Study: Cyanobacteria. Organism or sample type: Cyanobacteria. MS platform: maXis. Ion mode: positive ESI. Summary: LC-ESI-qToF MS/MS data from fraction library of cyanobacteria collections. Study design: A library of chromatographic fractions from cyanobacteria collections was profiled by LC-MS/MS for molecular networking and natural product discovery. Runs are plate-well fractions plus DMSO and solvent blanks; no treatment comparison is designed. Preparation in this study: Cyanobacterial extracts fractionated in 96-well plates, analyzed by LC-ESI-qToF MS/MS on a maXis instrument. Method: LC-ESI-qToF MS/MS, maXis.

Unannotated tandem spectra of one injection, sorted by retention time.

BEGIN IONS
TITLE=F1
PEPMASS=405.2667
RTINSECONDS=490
403.3595 672
403.1760 775
388.2949 964
374.6831 672
364.2845 706
353.2275 947
339.2105 792
338.1995 930
332.7312 741
308.1757 792
307.1877 741
302.2228 758
293.1740 741
284.1687 706
277.2110 999
276.2070 844
274.1393 758
273.2140 982
252.7190 878
241.1998 861
237.1643 861
220.0231 844
217.1918 758
217.1070 741
195.1148 689
173.1267 827
121.0673 827
94.9771 999
END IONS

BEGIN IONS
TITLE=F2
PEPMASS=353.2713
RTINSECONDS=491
351.2501 906
351.2200 677
333.2807 347
333.2273 373
325.8623 381
318.1193 415
313.2897 787
313.2214 364
307.2930 373
294.1843 406
249.1514 381
236.1380 406
235.1275 999
226.2613 356
213.1489 398
213.0153 339
209.0943 423
195.0986 516
194.1212 660
152.9918 356
151.0922 373
147.0847 686
143.0763 339
134.0662 525
123.0533 542
121.0610 389
114.0779 415
112.9899 423
END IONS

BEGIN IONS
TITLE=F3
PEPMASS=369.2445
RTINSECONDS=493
369.2407 999
367.2199 130
367.0219 51
366.2064 45
359.7787 53
359.1787 60
353.2321 45
350.3427 45
349.1069 53
317.8282 48
315.2149 62
311.6945 45
304.1852 63
298.8627 60
277.1835 62
253.1470 52
243.0711 47
236.2890 83
227.1214 56
219.1005 63
215.1324 53
199.1113 66
195.2015 53
193.1656 66
165.0193 54
147.0798 79
121.1048 49
90.9570 44
END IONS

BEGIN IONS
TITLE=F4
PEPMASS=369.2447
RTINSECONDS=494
367.7390 344
367.2773 250
367.2256 999
366.6558 236
348.0625 344
346.7122 317
344.2631 324
332.9757 229
331.2414 263
305.2274 277
301.8602 405
287.1734 243
285.1028 358
283.2607 250
279.8607 263
260.0656 310
250.9823 243
226.2134 236
214.1555 324
186.0971 243
98.0669 310
95.0472 331
END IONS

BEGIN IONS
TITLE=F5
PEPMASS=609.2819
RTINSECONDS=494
591.2670 541
564.2709 351
559.2220 809
549.2427 801
534.2545 420
531.2286 412
523.1866 381
515.2372 999
505.2527 396
504.2018 358
500.7733 389
500.2167 526
487.2300 374
486.1960 389
485.7878 351
477.2307 603
451.1951 343
399.1982 427
329.2122 351
310.9043 351
277.0575 366
266.1675 389
255.0156 366
251.1557 496
230.0403 396
193.1241 343
187.1439 381
107.0858 610
END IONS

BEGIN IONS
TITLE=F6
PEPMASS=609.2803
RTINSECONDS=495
592.2595 322
591.2559 451
561.2365 231
560.2220 513
559.2323 500
551.2617 333
550.2555 999
549.2430 422
532.2372 298
531.2375 526
521.2476 333
518.2303 534
517.2249 201
515.2424 271
513.2464 204
504.2329 239
503.2424 379
499.2059 287
489.2228 314
486.2312 255
486.2166 215
485.2333 456
478.2320 223
477.2722 218
477.2213 567
476.2159 475
475.2106 239
463.2107 223
END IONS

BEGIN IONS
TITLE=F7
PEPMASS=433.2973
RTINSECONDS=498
431.3199 361
431.2212 315
416.2871 768
415.2807 545
405.2404 315
387.2559 215
385.2237 284
363.2364 461
348.2694 277
348.2310 999
347.2160 584
343.1808 292
342.3148 277
322.2710 338
277.1329 315
276.9407 323
269.0743 346
237.2284 446
227.9479 407
226.9456 307
221.0633 492
209.0792 400
174.1258 438
162.0433 392
158.9669 407
133.0123 515
110.0135 492
END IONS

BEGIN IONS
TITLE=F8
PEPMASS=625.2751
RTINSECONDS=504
623.3900 439
623.2755 528
607.2537 309
575.2670 298
571.2449 309
566.2593 340
565.2506 999
548.2452 340
547.2316 497
539.2596 418
538.2520 659
522.2739 502
521.2501 397
494.2584 528
493.2617 397
493.2390 314
492.2194 810
484.2367 298
478.2182 350
466.2339 774
465.2274 549
452.2251 403
451.2067 607
313.2923 340
268.1263 319
232.1374 309
227.9593 324
197.0581 288
END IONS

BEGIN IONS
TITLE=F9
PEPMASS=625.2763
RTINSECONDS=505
623.2501 883
608.2528 193
607.2547 245
570.3116 188
566.2462 494
565.2390 669
552.2209 257
540.2689 217
539.2588 367
538.2981 190
538.2509 999
537.2537 381
523.2344 202
521.2508 418
504.2645 234
503.2450 375
502.2394 225
494.2691 190
493.2497 358
492.2115 214
479.2343 225
466.2289 661
465.2298 540
453.2129 228
451.2046 589
424.8907 205
422.2364 254
329.2409 202
END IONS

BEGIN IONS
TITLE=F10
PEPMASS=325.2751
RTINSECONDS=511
323.2509 547
309.2456 595
309.2036 452
301.0404 488
299.9398 547
299.8812 607
293.0783 440
286.3093 999
285.2230 511
284.0678 547
279.1678 428
277.2224 511
277.0833 488
273.1579 523
265.1319 440
239.8476 440
232.9196 511
221.1374 416
199.1332 595
159.0450 749
157.1228 500
151.1505 547
141.1255 618
121.1001 678
111.0956 666
107.0793 511
98.9754 595
END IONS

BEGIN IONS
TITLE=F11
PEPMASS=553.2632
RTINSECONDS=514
551.3471 794
551.2725 666
549.2025 614
547.3430 602
546.8026 653
533.2509 896
518.8210 756
509.7709 576
508.2486 627
494.2609 525
467.9983 589
467.0601 666
445.3126 525
428.2212 614
424.2804 525
419.1751 756
405.2781 602
404.2049 589
373.2177 551
361.9416 538
357.2313 525
338.1675 538
330.6985 717
237.2385 564
233.0935 551
226.9476 999
201.1613 551
142.9906 564
END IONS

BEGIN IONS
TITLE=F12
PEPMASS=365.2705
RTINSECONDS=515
348.2649 93
347.2536 344
342.2127 89
342.1225 155
326.1074 127
312.1091 87
307.9352 102
301.1102 83
299.1940 133
297.7143 84
264.1604 184
263.2077 87
263.1588 999
262.1505 141
257.0921 83
251.1581 173
237.1442 205
235.1362 90
226.0576 84
223.1633 109
222.1568 337
210.1345 84
207.1044 89
201.0030 81
179.1017 112
179.0644 96
150.0901 86
149.0901 525
END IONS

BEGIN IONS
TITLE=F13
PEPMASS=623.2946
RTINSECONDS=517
606.2776 493
605.3200 366
605.2750 457
561.2963 372
559.2250 884
553.2695 396
552.2734 414
551.2582 780
550.2506 999
549.2403 591
533.2529 548
532.2416 414
531.2319 585
522.2050 481
517.2067 347
515.2383 420
504.2360 445
495.2687 548
486.1959 817
485.2345 548
477.2325 548
459.2328 341
427.1619 457
424.2052 323
299.1992 640
289.0917 329
243.1480 353
237.1396 372
END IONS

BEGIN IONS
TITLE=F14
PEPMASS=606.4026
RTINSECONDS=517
606.4000 149
604.4848 71
592.2535 297
591.2545 708
585.3095 71
577.2437 106
563.2709 108
560.2326 75
559.2302 337
550.2482 362
549.2448 158
536.3008 67
533.2413 84
532.2447 280
531.2380 999
529.3724 69
521.2646 97
515.2432 173
513.2365 69
503.2341 145
485.2310 156
476.2658 89
476.2200 68
263.1214 184
219.0969 74
189.1255 65
165.1799 71
148.1120 86
END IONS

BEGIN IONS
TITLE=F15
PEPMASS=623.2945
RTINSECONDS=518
621.2807 893
617.4150 578
617.3660 508
606.2731 718
605.2844 710
562.2175 412
559.2397 999
557.2401 456
552.2989 534
551.2841 447
550.2510 596
532.2362 824
521.2505 500
503.2417 429
486.1941 666
463.1907 412
415.1785 412
365.2578 429
365.2203 482
354.8611 420
337.2052 420
312.1619 429
280.8972 429
279.1220 482
277.1436 500
263.1237 412
226.9500 403
183.1115 412
END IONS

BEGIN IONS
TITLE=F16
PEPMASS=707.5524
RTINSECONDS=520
671.3502 27
597.4169 24
457.1936 24
431.9198 26
402.8017 26
369.2281 35
368.3046 27
367.2701 50
366.2665 302
365.2654 999
362.9308 38
362.2314 31
361.2259 27
347.2599 34
319.2210 31
263.0983 29
247.1284 26
236.1325 62
235.1280 236
233.1726 26
226.9475 39
223.1303 38
195.1319 37
194.1209 97
165.0869 38
164.0645 31
155.1983 25
151.1143 27
END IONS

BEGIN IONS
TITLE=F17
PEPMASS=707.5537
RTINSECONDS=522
537.7553 20
368.2766 25
367.2713 42
366.2677 174
365.2652 999
347.2539 28
237.1344 23
236.1316 100
235.1286 624
223.1327 27
158.9599 26
END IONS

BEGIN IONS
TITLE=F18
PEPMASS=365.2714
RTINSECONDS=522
365.2663 418
348.2590 20
347.2551 66
261.2197 23
236.1332 102
235.1298 999
234.1194 44
223.1288 24
END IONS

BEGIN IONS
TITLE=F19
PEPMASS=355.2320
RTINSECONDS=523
355.2273 999
353.2820 44
350.3177 43
331.3041 67
325.2123 48
323.2100 47
314.2872 84
313.1767 60
307.2033 44
302.6953 49
291.2090 49
288.9223 60
285.1004 41
283.1779 50
282.6925 58
282.1740 54
277.1172 55
269.2721 47
245.9289 42
243.1277 41
241.1857 41
220.9257 50
215.0572 72
213.1293 64
196.1125 44
183.1176 43
107.0862 66
END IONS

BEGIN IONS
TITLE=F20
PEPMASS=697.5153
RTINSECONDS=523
695.3918 60
660.2932 47
659.2826 78
618.8178 55
615.4111 46
526.2661 46
371.2027 47
368.2825 46
367.2783 72
366.2690 334
366.1542 45
365.2651 999
363.2578 49
359.2554 72
358.2318 58
357.2286 149
356.2356 142
355.2282 885
347.2545 45
288.9214 53
237.1337 57
236.1360 145
235.1295 453
206.1296 62
191.1769 49
185.0241 45
179.0997 62
142.0240 47
END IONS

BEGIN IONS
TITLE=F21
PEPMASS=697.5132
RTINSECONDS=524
693.4644 117
680.3085 83
659.2842 80
583.1865 73
560.8625 70
406.3096 70
385.2614 70
366.2668 529
365.2668 747
363.2198 107
361.2575 91
359.2621 87
359.1534 66
358.2261 77
357.2250 100
356.2290 288
355.2284 999
353.2033 84
347.2518 143
310.9124 67
294.1306 78
280.0982 80
277.2010 77
263.1667 98
236.1269 98
235.1288 459
234.1329 70
226.9586 85
END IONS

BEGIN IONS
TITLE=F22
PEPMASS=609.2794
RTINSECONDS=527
607.2495 985
606.3790 346
592.2472 470
591.2630 999
560.2355 372
559.2344 601
550.2548 875
541.2212 392
532.5970 372
532.2437 555
531.2392 777
526.2906 372
521.2516 489
515.2161 555
508.7724 359
500.2336 352
499.2160 385
490.2295 339
485.2314 542
476.2249 803
475.2012 365
461.1982 379
460.2175 424
431.2155 339
405.2169 352
333.1635 346
264.1251 352
155.0441 411
END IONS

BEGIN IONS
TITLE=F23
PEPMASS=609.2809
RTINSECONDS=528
609.2737 999
592.2639 97
591.2543 150
568.2592 86
565.2012 76
559.2350 102
550.2551 190
531.2397 163
521.2618 90
516.2377 75
516.2034 68
515.2480 102
505.2328 66
503.2365 124
499.2264 68
486.2337 101
486.2035 110
485.2368 71
477.2269 70
476.2475 89
449.8051 72
389.1806 85
347.2600 72
337.1723 84
316.8282 67
193.0798 74
191.1679 66
173.0642 74
END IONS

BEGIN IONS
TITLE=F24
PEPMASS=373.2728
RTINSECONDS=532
373.2682 999
371.2543 99
371.1817 23
357.1559 31
349.2260 43
333.2721 42
333.1970 44
317.1332 36
311.2450 43
311.1958 35
306.8905 21
293.1815 42
283.2608 36
276.8655 43
257.1051 36
255.1270 46
234.8715 44
231.0831 44
229.0905 35
END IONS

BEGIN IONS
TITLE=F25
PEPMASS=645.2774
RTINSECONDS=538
642.3141 188
628.8363 221
607.4128 328
598.0962 209
581.2092 217
554.2231 381
548.0820 221
538.2277 708
537.2215 999
511.2355 192
486.2607 242
461.1885 192
402.2533 192
379.9605 233
379.2741 192
363.1874 192
341.1966 184
326.1598 246
312.1542 184
286.3133 209
236.1324 266
227.2318 184
197.0239 184
179.0694 209
177.0164 238
163.1144 184
157.1080 274
128.9442 238
END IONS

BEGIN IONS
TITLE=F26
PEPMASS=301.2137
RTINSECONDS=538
299.1924 172
279.1680 144
276.2612 404
262.9651 240
259.2491 172
258.2898 148
258.2494 999
258.1075 228
257.2429 208
249.1687 176
240.2387 180
239.2347 208
235.1333 160
202.1471 308
199.1136 184
178.0879 180
159.1101 240
142.9831 144
135.0517 240
END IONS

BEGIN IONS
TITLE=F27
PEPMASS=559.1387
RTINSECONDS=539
543.4461 45
493.3262 44
493.2422 48
475.3152 45
433.3342 55
421.2221 56
374.2786 45
373.0897 43
363.2709 45
357.0572 44
353.1826 45
342.2331 46
327.1887 42
313.1855 89
305.2128 42
303.2138 151
302.2130 177
301.2091 999
298.2738 46
292.2581 110
286.3082 44
275.1783 56
251.1488 44
215.8653 43
199.0855 42
159.1127 45
151.0722 45
146.0145 42
END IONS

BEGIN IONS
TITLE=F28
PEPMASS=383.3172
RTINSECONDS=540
383.3130 999
381.3225 55
381.2346 70
368.0825 58
366.3013 59
364.2813 58
364.1939 66
363.3013 90
360.2445 72
350.2865 58
349.2665 62
333.2439 55
332.2091 109
331.2145 237
319.8075 59
317.1896 75
314.2083 133
313.6828 58
313.2045 196
296.1952 89
295.1954 209
251.1745 55
211.1511 61
201.1215 63
199.0269 54
173.0982 54
157.1157 64
64.0073 60
END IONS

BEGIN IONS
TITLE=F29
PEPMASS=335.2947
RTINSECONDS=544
335.2916 999
333.2054 112
333.1272 62
331.2163 56
318.2784 70
313.2020 115
307.8824 72
306.9088 71
303.7335 71
302.2230 47
296.1993 49
295.1967 50
294.2349 112
279.1748 57
277.2095 62
276.9544 62
263.0588 76
258.2484 100
241.1597 60
239.2287 57
233.1082 55
210.0881 81
189.1613 59
179.1414 62
155.9750 49
135.1166 56
END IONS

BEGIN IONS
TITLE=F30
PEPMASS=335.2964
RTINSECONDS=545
333.3360 949
333.2724 749
333.2101 633
333.1561 816
332.3320 999
318.8751 683
317.2529 683
316.2539 599
305.2198 799
303.2321 683
295.2942 649
295.1813 882
278.1314 799
235.0967 666
151.1481 583
END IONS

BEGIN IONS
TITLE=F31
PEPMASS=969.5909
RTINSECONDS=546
968.0420 683
967.6944 999
951.5504 999
877.4849 670
874.4863 873
801.4523 809
787.4555 834
747.3904 683
745.4380 961
745.2456 645
731.4920 683
731.3715 670
696.8301 708
696.3258 657
696.2155 809
630.3201 657
605.2651 683
592.3230 796
585.3149 657
549.1594 733
547.2812 721
547.2300 733
536.1517 657
519.2190 721
363.0831 873
359.1003 910
302.2230 657
235.0236 632
END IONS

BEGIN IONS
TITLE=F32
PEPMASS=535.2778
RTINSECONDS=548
533.3333 105
533.2527 999
519.2363 110
508.2812 136
507.2716 336
507.2260 108
506.2225 74
505.2501 69
497.1763 68
463.2766 105
461.2291 96
460.2282 88
449.2288 173
448.2231 116
447.2138 217
446.2686 89
436.2513 67
435.2556 290
434.2406 91
434.2031 86
433.2005 122
419.2259 123
406.2198 91
307.7152 71
283.2506 72
208.1828 67
179.0564 67
128.9512 68
END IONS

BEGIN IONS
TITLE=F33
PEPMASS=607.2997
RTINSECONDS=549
579.2687 127
550.2731 138
536.2749 349
535.2683 465
534.2543 384
533.2518 999
532.2259 129
519.2537 101
507.2669 107
506.2271 114
493.2166 91
490.2697 112
487.3067 86
476.2480 102
467.2059 87
462.2465 79
461.2274 199
460.2213 104
459.2253 166
446.3586 94
421.2597 114
420.2390 82
371.2128 82
340.2236 86
328.2324 87
321.2080 79
249.0812 87
239.1582 89
END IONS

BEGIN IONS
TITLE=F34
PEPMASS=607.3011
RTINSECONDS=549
589.2764 58
578.2474 114
537.2839 81
536.2706 310
535.2657 875
534.2565 468
533.2529 999
520.2386 76
519.2369 97
517.2659 51
507.3067 49
507.2719 87
507.2313 62
506.2282 50
505.2156 113
491.2697 99
489.2527 46
488.2425 48
478.2327 46
473.2315 47
462.2344 70
461.2296 194
460.2220 141
459.2146 70
448.2263 54
447.2137 104
328.2275 57
327.2267 132
END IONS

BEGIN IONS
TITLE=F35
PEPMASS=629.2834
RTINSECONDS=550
629.2778 728
585.3932 99
583.2234 80
579.2980 86
567.2650 83
542.2513 95
541.2429 142
540.2431 527
539.2422 999
537.2248 107
524.2153 90
513.3408 88
506.7913 123
424.8997 140
347.2723 95
344.2042 85
330.1811 83
328.1299 116
327.2238 166
325.7582 90
324.2906 86
256.0307 104
251.1464 80
233.2880 124
227.1065 90
223.1822 107
172.9727 93
167.1021 80
END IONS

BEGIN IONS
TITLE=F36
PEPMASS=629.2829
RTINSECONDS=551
603.3760 90
598.9010 102
589.0103 92
584.2397 131
542.2554 92
541.2506 195
540.2456 379
539.2388 999
537.2352 98
524.2168 121
511.2080 147
510.2014 141
484.7574 86
433.1570 88
424.8994 121
399.2817 88
335.1835 86
327.2215 217
313.1756 106
303.2312 96
297.1858 104
292.0544 90
284.3505 92
259.1356 96
258.2712 96
257.0794 98
226.1475 88
175.9856 119
END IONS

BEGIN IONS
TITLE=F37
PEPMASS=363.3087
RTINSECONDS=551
361.7445 85
361.2712 999
361.1428 71
358.2324 73
348.2668 76
343.1229 68
340.2201 73
339.2118 109
327.2326 85
321.2075 82
320.2742 68
303.1619 71
286.3140 65
265.1877 74
253.1965 145
235.1308 77
226.9571 77
213.1576 70
184.0231 71
177.1569 63
159.1140 136
158.1078 88
157.0981 190
154.0720 68
149.1339 83
144.0923 68
129.0665 148
111.1200 71
END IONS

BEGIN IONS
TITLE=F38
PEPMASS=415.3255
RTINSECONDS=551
415.3192 999
413.1978 112
397.3047 279
379.2977 394
375.2582 110
361.2071 121
327.2218 116
302.2180 119
292.9224 133
285.1816 125
259.1772 114
253.1659 112
241.1528 186
217.1984 116
203.1705 125
191.1063 106
190.1237 125
177.1678 150
175.1153 203
171.1112 121
170.1051 110
161.1298 106
139.0387 108
135.1191 116
130.9980 106
121.0632 104
111.1136 226
109.0598 110
END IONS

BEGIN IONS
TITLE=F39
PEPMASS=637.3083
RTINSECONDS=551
637.3010 999
635.4419 98
607.2822 101
606.2705 82
605.2717 119
565.2484 134
560.2326 87
559.2332 116
557.4412 80
551.2583 143
550.2507 209
549.2466 277
547.2355 84
534.2443 70
533.3330 78
533.2588 84
532.2379 141
531.2355 177
522.2811 113
521.2343 89
503.2450 71
486.2024 106
477.2174 71
465.2334 121
457.2484 75
149.0975 69
135.0012 121
134.0731 75
END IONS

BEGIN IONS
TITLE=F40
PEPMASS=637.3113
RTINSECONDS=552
635.4536 250
606.3281 183
606.2804 256
605.2726 999
566.2824 244
561.2792 198
560.2404 308
559.2348 595
551.2673 229
550.2509 598
549.2507 540
532.2487 180
531.2405 842
521.2286 232
519.2418 238
516.2220 247
515.2361 314
504.2404 174
491.2343 232
486.2125 229
486.1742 168
485.2379 227
478.2588 183
461.2346 215
460.2158 218
424.2475 171
339.2114 177
226.9474 316
END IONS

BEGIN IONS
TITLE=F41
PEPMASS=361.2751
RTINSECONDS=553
359.2416 817
340.2719 396
339.2116 381
336.3875 428
321.2014 317
314.8513 333
280.3375 484
280.2242 325
276.2303 492
264.1228 317
262.1094 365
260.1461 389
244.0498 349
226.9487 999
185.1320 365
173.1352 373
165.9797 341
163.1404 341
158.9651 341
157.0990 753
157.0636 317
155.0818 428
146.0703 539
142.0711 436
139.0694 412
131.0825 373
125.0352 381
92.9612 420
END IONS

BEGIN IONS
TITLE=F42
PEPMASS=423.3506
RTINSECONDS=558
421.7717 453
421.3237 511
421.2973 604
420.8215 627
414.2613 709
404.3515 616
385.2980 650
385.1691 546
361.1947 453
353.2609 593
352.1992 558
343.1144 430
341.2036 535
340.8802 442
338.1992 465
328.2261 523
288.9173 999
276.1927 476
264.1637 616
259.1059 627
240.9122 465
235.1276 453
233.1838 558
216.9221 442
203.1755 488
193.1180 476
185.0418 604
149.0217 453
END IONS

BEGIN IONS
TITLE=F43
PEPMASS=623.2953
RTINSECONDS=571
621.3820 289
607.3027 187
606.2796 295
605.4745 211
605.2728 316
585.4162 187
574.2473 217
573.2440 323
552.2828 275
551.2614 370
550.2542 999
546.2631 262
545.2472 323
540.7680 187
536.5781 180
535.2376 285
522.2659 177
514.7162 190
478.2276 258
477.2129 268
460.3601 241
451.2495 183
450.2323 221
418.8932 214
281.1739 197
221.1466 187
163.1095 214
158.9647 170
END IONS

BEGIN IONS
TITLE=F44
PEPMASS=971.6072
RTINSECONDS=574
953.5545 434
927.4294 348
926.5629 326
914.1361 376
884.4954 456
883.5724 405
883.4953 999
877.5126 333
874.4802 326
773.4064 340
770.8410 391
698.3217 355
675.3395 572
667.3305 369
659.3585 420
589.2836 326
586.4171 326
576.8646 333
466.3573 398
463.2205 442
463.1411 529
381.2570 362
278.1709 362
259.0738 442
226.9531 695
219.1409 333
198.9617 427
173.0296 355
END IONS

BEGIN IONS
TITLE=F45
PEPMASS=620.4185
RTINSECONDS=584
606.2868 451
596.3593 512
584.4092 487
561.3527 609
553.8796 621
513.7631 439
498.2763 500
482.7598 487
418.8722 463
407.3348 512
351.2027 707
340.3549 999
325.3226 500
314.3311 658
312.3194 865
277.1860 512
258.1233 487
253.0290 549
245.1570 597
226.9513 585
221.1285 561
201.0985 536
192.9549 475
179.1146 536
173.0166 621
135.0771 549
133.0812 573
120.0837 500
END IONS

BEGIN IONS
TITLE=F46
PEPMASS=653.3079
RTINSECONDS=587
651.4257 421
647.8438 294
636.2891 331
635.2771 500
620.9156 331
609.3029 515
598.7625 300
593.2843 326
593.2522 368
576.2722 289
575.2700 573
567.2846 626
552.2656 342
551.2941 336
551.2477 357
550.2680 321
549.2874 999
534.2479 300
522.2833 357
503.2332 294
492.2104 300
466.2283 594
465.2280 300
375.1720 326
262.2473 373
235.1208 300
193.0958 310
158.9558 363
END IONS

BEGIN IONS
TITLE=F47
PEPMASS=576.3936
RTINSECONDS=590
574.8644 335
574.4030 622
573.9077 999
573.7531 342
573.4054 531
566.2497 300
565.3928 279
559.3276 391
538.2668 356
532.3538 363
521.3619 314
507.3416 286
477.1572 328
463.2814 328
445.2151 321
442.8685 552
314.7481 321
306.8775 356
306.2084 300
302.9743 384
261.1673 384
246.8494 342
243.1762 335
241.1598 461
229.1623 349
211.0239 363
158.9572 356
135.1166 363
END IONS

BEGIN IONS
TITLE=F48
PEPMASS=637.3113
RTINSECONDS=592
637.3039 999
635.1475 31
620.2902 60
619.2930 133
588.2672 51
587.2640 66
578.2908 23
561.2855 24
560.2688 93
559.2689 242
551.3456 23
549.2883 28
545.2521 32
532.2434 26
531.2360 35
515.2432 26
504.2462 26
503.2362 57
487.2429 33
485.2269 33
474.2317 33
473.2322 58
422.2434 26
408.2293 23
362.9273 56
294.9368 25
239.2291 23
226.9500 54
END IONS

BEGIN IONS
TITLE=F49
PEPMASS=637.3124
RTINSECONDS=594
635.1534 248
634.1495 255
620.2908 393
619.2871 409
588.2593 250
587.2629 286
579.3021 108
578.2945 140
569.3378 111
562.2675 108
561.2986 127
560.2707 313
559.2661 999
546.2576 287
545.2603 127
531.2430 103
486.2329 157
485.2368 253
485.1970 103
476.2711 111
459.2094 121
430.9159 135
424.8909 94
362.9284 356
294.9424 97
244.1706 101
226.9501 185
158.9594 176
END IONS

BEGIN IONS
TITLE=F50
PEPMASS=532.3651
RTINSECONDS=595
530.8538 547
530.5367 536
530.3715 915
529.8728 452
529.8041 747
529.5521 421
529.3877 431
529.2979 558
528.0966 526
521.3761 610
499.8738 473
491.3190 421
490.3027 431
475.3638 505
424.9895 452
396.2210 494
392.1547 621
366.9035 442
355.2811 536
319.2347 473
305.1438 389
288.9130 463
232.1219 452
227.0073 536
226.9478 999
199.1140 631
158.9618 494
121.0609 494
END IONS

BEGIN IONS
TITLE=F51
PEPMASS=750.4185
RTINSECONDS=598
750.4234 76
731.4297 76
712.3840 219
711.3828 616
710.3847 669
709.3813 999
693.3616 136
545.1664 74
545.1246 81
521.2272 72
487.1979 76
481.4509 79
465.2191 146
446.8138 92
443.3160 78
441.2942 155
431.1014 74
388.2592 79
382.2390 72
332.1446 83
288.9170 86
226.9480 254
158.9602 71
153.0930 71
149.0515 76
121.0634 92
119.0852 94
117.0673 94
END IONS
